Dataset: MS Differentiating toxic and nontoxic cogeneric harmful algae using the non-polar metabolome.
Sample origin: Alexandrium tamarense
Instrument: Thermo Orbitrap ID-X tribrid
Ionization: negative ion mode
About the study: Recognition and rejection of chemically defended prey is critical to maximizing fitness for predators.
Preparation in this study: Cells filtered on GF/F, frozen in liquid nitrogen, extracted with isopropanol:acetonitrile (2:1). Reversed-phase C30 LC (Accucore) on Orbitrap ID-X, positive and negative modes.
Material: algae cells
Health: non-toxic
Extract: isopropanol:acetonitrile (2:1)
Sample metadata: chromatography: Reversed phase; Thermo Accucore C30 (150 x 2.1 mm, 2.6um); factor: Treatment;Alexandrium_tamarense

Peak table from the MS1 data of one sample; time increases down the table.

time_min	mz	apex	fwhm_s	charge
4.03	1035.528	1.5e5	3	-
4.03	761.498	1.3e5	4	1
4.03	719.466	1.1e5	9	1
4.05	537.426	2.4e5	3	-
4.05	839.514	2.3e5	4	1
4.05	584.417	1.9e5	7	-
4.05	1548.119	1.3e5	3	1
4.05	313.079	1.1e5	4	-
4.05	165.041	1.1e5	3	-
4.05	1173.762	1.0e5	3	1
4.05	239.060	1.0e5	3	-
4.05	1547.091	9.7e4	3	-
4.06	1080.933	6.4e5	3	1
4.06	1644.189	6.3e5	4	1
4.06	798.574	5.2e5	5	1
4.06	1712.188	2.6e5	4	1
4.06	1621.187	2.4e5	6	1
4.06	1479.091	2.1e5	3	1
4.06	561.419	1.7e5	5	1
4.06	159.975	1.4e5	13	-
4.06	724.480	1.2e5	4	-
4.07	549.527	1.6e5	5	-
4.07	1003.582	1.1e5	5	1
4.07	1175.776	9.6e4	5	1
4.08	889.577	6.0e5	6	1
4.08	1221.784	1.8e5	4	1
4.09	1616.112	2.5e5	4	1
4.09	1030.523	1.1e5	4	1
4.10	969.524	2.8e5	9	1
4.10	1015.530	2.6e5	5	1
4.10	1041.545	2.4e5	9	-
4.10	882.559	2.3e5	4	1
4.10	1009.591	1.9e5	4	1
4.10	933.539	1.5e5	5	1
4.10	1048.505	1.5e5	4	1
4.10	1013.514	1.1e5	4	-
4.11	731.489	6.0e5	3	1
4.11	935.554	4.9e5	4	1
4.11	861.502	3.3e5	4	1
4.11	495.454	2.7e5	4	1
4.11	912.582	2.3e5	5	-
4.11	527.412	2.0e5	4	-
4.11	701.500	2.0e5	4	1
4.11	991.581	1.9e5	4	1
4.11	1593.111	1.3e5	4	1
4.11	949.533	1.2e5	4	1
4.11	873.537	1.1e5	5	1
4.12	775.496	6.4e5	4	1
4.12	774.500	1.3e5	4	-
4.12	750.496	9.9e4	4	-
4.14	733.502	5.2e5	5	1
4.14	1059.592	5.1e5	3	1
4.14	767.532	2.4e5	4	1
4.14	632.489	2.2e5	4	1
4.14	1571.054	2.2e5	3	1
4.14	1042.548	1.9e5	8	-
4.14	814.525	1.8e5	5	-
4.14	947.554	1.7e5	4	1
4.14	387.026	1.1e5	23	-
4.14	845.467	1.1e5	5	1
4.14	1622.137	9.8e4	4	1
4.15	938.531	1.8e5	4	1
4.15	1037.525	1.7e5	4	1
4.15	1009.555	1.6e5	4	1
4.15	600.499	1.4e5	8	-
4.15	1460.050	1.4e5	3	1
4.16	759.518	4.6e5	7	1
4.16	776.532	3.2e5	4	1
4.16	636.476	1.7e5	6	-
4.17	858.610	4.5e5	4	1
4.17	892.541	3.4e5	4	1
4.17	1600.078	3.2e5	3	1
4.17	812.509	2.9e5	4	1
4.17	817.548	1.0e5	3	1
4.18	890.525	5.9e5	5	1
4.18	936.515	4.1e5	4	1
4.19	714.493	4.0e5	6	1
4.19	762.508	3.4e5	4	1
4.19	760.483	2.7e5	4	1
4.20	764.566	1.5e5	3	-
4.20	861.560	1.3e5	5	1
4.20	583.414	1.0e5	4	-
4.21	849.585	1.8e5	4	-
4.21	924.552	1.1e5	4	1
4.21	952.546	1.1e5	2	1
4.21	870.610	3.2e5	4	1
4.22	878.561	6.5e5	4	1
4.22	800.545	2.9e5	3	1
4.22	764.568	2.2e5	3	1
4.22	734.467	1.5e5	4	1
4.22	792.561	1.3e5	4	-
4.22	906.556	1.1e5	4	-
4.23	724.573	4.9e5	4	1
4.23	688.477	4.1e5	4	1
4.23	830.615	2.1e5	4	1
4.23	345.104	2.1e5	14	-
4.23	813.490	1.4e5	4	-
4.23	610.460	1.3e5	3	1
4.23	771.527	1.0e5	4	-
4.23	850.588	1.0e5	5	-
4.23	899.533	9.9e4	4	1
4.24	701.480	4.4e5	4	1
4.24	299.099	3.9e5	16	-
4.24	690.531	3.6e5	4	1
4.24	908.611	2.0e5	4	1
4.24	574.483	2.0e5	4	1
4.24	700.484	1.4e5	3	-
4.24	907.560	1.3e5	5	1
4.24	1065.581	1.2e5	4	1
4.24	645.450	9.8e4	12	-
4.25	821.467	5.1e5	6	1
4.25	697.460	3.0e5	4	1
4.25	495.454	2.7e5	4	1
4.25	977.493	2.3e5	4	1
4.25	1050.520	1.7e5	4	1
4.25	527.412	1.4e5	3	1
4.25	674.468	1.2e5	3	-
4.25	846.610	1.2e5	4	-
4.25	549.527	1.2e5	6	-
4.25	332.998	1.1e5	6	-
4.25	1231.716	1.0e5	4	1
4.25	945.577	1.0e5	4	1
4.26	917.544	6.6e5	5	1
4.26	1369.982	4.5e5	3	1
4.26	675.465	3.4e5	5	1
4.26	967.508	2.7e5	6	1
4.26	832.616	2.6e5	5	1
4.26	819.484	2.0e5	6	1
4.26	1027.566	2.0e5	5	1
4.26	1001.565	1.3e5	4	1
4.26	963.586	1.2e5	6	1
4.26	873.561	1.0e5	5	-
4.27	1029.596	5.9e5	4	1
4.27	383.353	5.1e5	12	1
4.27	969.524	3.7e5	4	1
4.27	789.511	2.8e5	4	1
4.27	949.497	2.2e5	3	1
4.27	1015.529	2.2e5	5	1
4.27	933.517	1.8e5	4	1
4.27	173.435	1.3e5	9	-
4.27	684.461	1.2e5	3	-
4.28	911.520	5.8e5	4	1
4.28	1550.087	4.7e5	3	1
4.28	1057.576	3.9e5	4	1
4.28	1043.560	3.3e5	4	1
4.28	759.526	2.3e5	6	-
4.28	814.532	1.9e5	4	-
4.28	623.536	1.3e5	4	1
4.28	963.549	1.1e5	6	-
4.28	844.564	9.8e4	6	-
4.28	702.492	9.7e4	5	-
4.29	1041.545	5.5e5	7	1
4.29	630.477	3.4e5	5	1
4.29	589.450	3.4e5	4	1
4.29	1287.733	2.1e5	6	-
4.30	1397.974	1.1e5	5	1
4.31	649.552	3.8e5	6	1
4.31	806.542	2.4e5	3	1
4.31	1121.334	2.2e5	4	1
4.31	656.493	1.7e5	4	1
4.31	843.560	1.4e5	12	-
4.31	601.029	1.1e5	15	-
4.31	1065.635	9.7e4	5	-
4.32	1423.054	4.3e5	4	1
4.32	863.533	2.6e5	7	1
4.32	1334.004	2.0e5	3	1
4.32	1288.736	1.6e5	6	1
4.32	875.529	1.5e5	8	1
4.32	1333.000	1.4e5	3	-
4.32	866.600	1.3e5	6	1
4.32	867.567	1.1e5	4	-
4.32	1480.075	9.7e4	3	1
4.33	195.811	1.2e5	4	-
4.33	782.496	1.1e5	6	1
4.34	1342.026	2.3e5	4	1
4.34	197.808	1.8e5	4	-
4.34	872.626	3.4e5	5	1
4.34	830.555	2.3e5	6	1
4.34	823.558	2.1e5	5	1
4.34	806.484	1.8e5	4	1
4.34	866.564	1.3e5	6	-
4.35	1383.016	5.7e5	3	1
4.35	933.539	2.9e5	13	1
4.36	869.500	2.3e5	4	1
4.36	785.542	1.9e5	5	1
4.36	600.499	1.3e5	5	-
4.36	170.833	1.3e5	5	-
4.37	1498.005	2.6e5	3	1
4.37	743.532	2.1e5	4	1
4.37	1025.550	1.7e5	6	1
4.37	774.495	1.7e5	5	1
4.37	483.454	1.6e5	5	1
4.37	1007.612	1.4e5	11	1
4.37	986.558	1.0e5	4	1
4.38	675.568	6.6e5	4	1
4.38	971.554	3.6e5	4	1
4.38	749.473	3.1e5	3	1
4.38	660.521	2.5e5	3	1
4.38	1409.032	2.0e5	4	1
4.38	521.470	1.9e5	7	-
4.38	1524.006	1.4e5	4	1
4.38	1549.049	1.2e5	3	-
4.39	852.584	2.4e5	4	1
4.39	1009.555	1.7e5	5	1
4.39	439.380	1.7e5	3	-
4.39	1260.017	1.6e5	6	1
4.39	955.560	1.4e5	3	1
4.40	981.487	4.8e5	4	1
4.40	1011.498	4.2e5	4	1
4.40	764.512	3.3e5	4	1
4.40	293.176	3.2e5	15	-
4.40	1347.958	2.0e5	4	1
4.40	766.486	2.0e5	2	-
4.40	813.479	2.0e5	3	-
4.40	719.452	1.8e5	3	-
4.40	740.547	1.6e5	4	1
4.40	713.492	1.4e5	4	-
4.40	469.030	1.2e5	19	-
4.41	721.502	2.0e5	3	-
4.41	1355.000	1.6e5	4	1
4.42	746.488	2.6e5	3	-
4.42	772.522	2.4e5	3	-
4.42	607.458	1.8e5	4	-
4.42	642.490	1.7e5	4	1
4.42	659.505	1.7e5	3	-
4.42	691.563	1.4e5	4	-
4.42	731.521	1.3e5	3	-
4.42	689.511	1.3e5	3	1
4.42	1373.958	1.2e5	3	1
4.42	859.502	1.1e5	6	-
4.42	1197.911	1.0e5	3	-
4.42	701.552	9.7e4	2	-
4.43	1286.032	5.9e5	6	1
4.43	997.519	5.2e5	4	1
4.43	1185.994	4.2e5	3	1
4.43	173.435	2.3e5	6	-
4.43	614.497	1.2e5	4	-
4.43	1204.952	1.1e5	3	1
4.44	915.546	3.8e5	5	1
4.44	755.532	2.2e5	8	1
4.44	1043.561	2.1e5	6	1
4.44	988.520	1.5e5	8	1
4.45	749.525	2.6e5	7	-
4.45	1438.070	2.4e5	3	1
4.45	636.277	2.3e5	3	-
4.45	640.515	2.1e5	3	1
4.45	899.533	1.7e5	4	1
4.45	1437.066	1.6e5	4	-
4.45	885.503	1.5e5	2	1
4.45	815.506	1.1e5	4	-
4.45	639.483	1.0e5	4	-
4.45	689.547	2.5e5	7	1
4.45	1487.045	1.6e5	4	-
4.45	465.018	9.9e4	9	-
4.47	1576.094	5.3e5	4	1
4.47	847.444	3.0e5	3	1
4.47	1039.596	3.0e5	6	1
4.47	1714.057	2.0e5	4	1
4.47	1522.061	1.6e5	4	1
4.48	1337.026	6.1e5	4	1
4.48	871.465	3.1e5	3	1
4.48	686.467	2.4e5	2	1
4.48	688.425	2.0e5	4	1
4.48	231.932	1.9e5	4	-
4.48	1125.680	1.4e5	5	1
4.48	821.534	1.3e5	7	-
4.48	909.509	1.3e5	5	1
4.48	1570.058	1.2e5	3	-
4.48	871.502	1.2e5	2	-
4.48	728.514	1.2e5	4	-
4.48	750.527	9.9e4	4	-
4.49	1080.634	5.4e5	4	1
4.49	837.529	3.4e5	6	1
4.49	485.274	3.0e5	3	-
4.49	1074.781	1.8e5	2	1
4.49	903.528	1.4e5	7	1
4.49	1527.073	1.2e5	3	1
4.49	844.564	1.0e5	2	-
4.50	765.483	6.2e5	3	-
4.50	1001.550	3.4e5	3	1
4.50	923.554	1.5e5	4	1
4.50	1214.989	1.4e5	3	-
4.50	799.530	1.4e5	3	-
4.50	706.436	1.4e5	5	-
4.50	656.493	1.2e5	3	-
4.50	793.515	1.2e5	3	-
4.51	844.595	5.3e5	3	1
4.51	1067.633	2.5e5	3	1
4.51	969.524	2.3e5	4	-
4.51	703.563	2.2e5	4	1
4.51	1386.010	2.1e5	2	1
4.51	991.581	2.1e5	5	1
4.51	813.480	2.0e5	3	-
4.51	1393.997	1.8e5	3	1
4.51	159.975	1.6e5	4	-
4.51	689.511	1.5e5	2	-
4.51	815.532	1.5e5	7	1
4.51	698.477	1.4e5	3	-
4.51	1371.029	1.1e5	5	1
4.52	679.433	4.6e5	4	1
4.52	933.539	3.6e5	5	1
4.52	590.506	3.1e5	2	-
4.52	997.519	3.1e5	8	-
4.52	771.451	2.6e5	3	1
4.52	947.555	2.2e5	6	-
4.52	856.571	1.6e5	3	1
4.52	1603.174	1.5e5	7	-
4.52	523.359	1.2e5	2	-
4.52	731.522	1.1e5	3	-
4.53	631.458	3.0e5	5	-
4.53	579.510	2.8e5	4	1
4.53	1104.757	1.1e5	4	-
4.53	1462.134	1.0e5	4	-
4.54	940.614	6.5e5	5	1
4.54	1485.103	2.0e5	4	1
4.54	598.505	1.9e5	4	-
4.54	1700.256	1.6e5	3	1
4.54	717.579	1.5e5	4	-
4.54	815.514	1.5e5	4	-
4.54	833.522	1.4e5	4	-
4.55	1269.950	2.3e5	6	1
4.55	704.547	1.7e5	4	1
4.55	862.597	1.3e5	6	1
4.56	971.554	5.5e5	4	1
4.56	293.176	3.6e5	7	-
4.56	674.468	2.1e5	4	-
4.56	239.060	2.0e5	4	-
4.56	1030.600	1.5e5	3	-
4.56	632.461	1.3e5	4	-
4.56	1600.224	1.2e5	3	1
4.56	639.484	1.2e5	4	-
4.56	521.470	1.1e5	7	-
4.56	1120.666	1.1e5	4	1
4.56	1385.072	1.0e5	3	1
4.56	1323.941	1.0e5	3	1
4.57	840.582	3.0e5	4	1
4.57	1297.943	2.5e5	4	1
4.57	1005.524	2.4e5	4	1
4.57	998.522	2.0e5	8	1
4.57	383.353	1.4e5	7	-
4.57	584.489	1.2e5	4	-
4.57	1466.973	1.1e5	45	-
4.57	1271.927	9.7e4	5	1
4.57	953.652	9.7e4	5	1
4.57	1123.731	2.6e5	4	1
4.57	905.580	1.5e5	5	1
4.58	566.478	5.6e5	4	1
4.58	788.545	2.7e5	4	1
4.58	1601.166	1.5e5	8	1
4.58	1501.138	1.2e5	4	1
4.59	965.493	5.5e5	4	1
4.59	800.589	3.8e5	4	1
4.59	576.499	2.9e5	2	1
4.59	879.528	2.0e5	3	1
4.59	1004.622	1.4e5	4	-
4.60	981.524	1.6e5	4	1
4.60	683.489	1.4e5	4	-
4.60	698.490	1.3e5	5	1
4.60	769.468	1.1e5	7	1
4.61	1502.087	2.0e5	4	1
4.61	826.563	1.5e5	8	1
4.62	887.520	4.7e5	4	1
4.62	690.493	3.4e5	5	1
4.62	736.483	2.8e5	4	1
4.62	612.476	2.5e5	4	1
4.62	949.534	2.3e5	4	1
4.62	1132.627	1.5e5	4	1
4.62	909.517	1.4e5	4	1
4.63	1003.619	2.0e5	4	-
4.63	726.500	1.3e5	4	-
4.63	830.564	9.6e4	4	1
4.64	727.496	4.9e5	4	1
4.64	798.610	3.5e5	5	1
4.64	605.526	3.4e5	5	1
4.64	967.508	2.4e5	5	1
4.64	824.626	2.0e5	5	1
4.64	979.508	1.9e5	6	1
4.64	1041.581	1.3e5	8	1
4.65	833.579	5.6e5	4	1
4.65	844.571	4.3e5	4	1
4.65	969.524	2.7e5	7	1
4.65	703.496	2.5e5	4	1
4.65	728.524	1.6e5	6	1
4.65	842.556	1.5e5	5	1
4.65	1135.350	1.4e5	3	1
4.65	759.521	1.2e5	4	1
4.66	803.528	2.8e5	4	1
4.66	873.498	9.8e4	3	-
4.67	1377.065	1.0e5	5	1
4.68	666.531	4.6e5	5	1
4.68	702.508	2.2e5	6	1
4.68	1094.650	2.1e5	6	1
4.68	1001.565	1.1e5	9	1
4.68	663.568	1.1e5	5	-
4.68	595.021	1.1e5	15	-
4.68	748.515	1.1e5	7	-
4.69	1029.596	1.6e5	5	1
4.69	231.932	1.1e5	16	-
4.69	689.584	3.8e5	6	1
4.69	703.527	3.1e5	6	1
